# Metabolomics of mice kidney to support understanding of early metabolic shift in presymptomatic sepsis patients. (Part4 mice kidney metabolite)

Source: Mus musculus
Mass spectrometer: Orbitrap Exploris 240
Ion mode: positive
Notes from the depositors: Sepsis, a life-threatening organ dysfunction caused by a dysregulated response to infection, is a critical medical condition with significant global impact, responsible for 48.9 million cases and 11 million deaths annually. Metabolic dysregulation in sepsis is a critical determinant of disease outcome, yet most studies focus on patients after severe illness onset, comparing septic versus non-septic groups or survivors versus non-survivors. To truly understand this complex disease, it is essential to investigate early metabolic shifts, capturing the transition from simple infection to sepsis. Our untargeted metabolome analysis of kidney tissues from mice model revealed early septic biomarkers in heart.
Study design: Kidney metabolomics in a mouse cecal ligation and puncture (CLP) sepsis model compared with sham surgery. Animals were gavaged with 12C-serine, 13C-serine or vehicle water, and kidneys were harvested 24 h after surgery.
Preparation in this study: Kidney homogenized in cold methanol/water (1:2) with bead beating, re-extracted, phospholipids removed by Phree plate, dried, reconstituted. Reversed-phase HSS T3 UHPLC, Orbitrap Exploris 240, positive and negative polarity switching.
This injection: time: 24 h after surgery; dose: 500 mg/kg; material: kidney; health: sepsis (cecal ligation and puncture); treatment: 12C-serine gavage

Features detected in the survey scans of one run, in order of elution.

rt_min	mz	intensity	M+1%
6.67	203.139	2.3e6	-
6.67	382.245	2.3e6	19
6.67	338.205	2.2e6	17
6.67	330.239	1.9e6	-
6.67	290.150	1.9e6	-
6.67	486.292	1.9e6	-
6.67	227.175	1.5e6	-
6.67	397.185	1.1e6	-
6.67	799.675	1.0e6	53
6.67	799.924	9.1e5	-
6.67	443.251	8.9e5	-
6.67	906.974	8.7e5	102
6.67	508.275	8.2e5	-
6.67	437.240	5.6e5	-
6.67	466.782	5.1e5	-
6.67	631.594	5.1e5	-
6.67	444.282	5.0e5	-
6.67	392.218	4.5e5	-
6.67	632.348	3.8e5	-
6.68	741.384	2.2e6	147
6.68	590.969	1.4e6	75
6.68	813.929	1.4e6	52
6.68	261.144	1.3e6	-
6.68	534.309	1.2e6	41
6.68	825.954	1.2e6	103
6.68	814.182	1.1e6	-
6.68	720.147	9.6e5	-
6.68	719.897	9.3e5	96
6.68	602.833	8.2e5	108
6.68	346.197	6.9e5	-
6.68	539.326	5.4e5	-
6.68	435.272	4.6e5	-
6.68	633.982	4.6e5	-
6.68	633.367	3.9e5	-
6.69	172.097	1.8e6	-
6.69	560.402	1.3e6	33
6.69	648.365	1.2e6	69
6.69	433.302	1.1e6	-
6.69	185.128	1.1e6	-
6.69	601.356	9.8e5	98
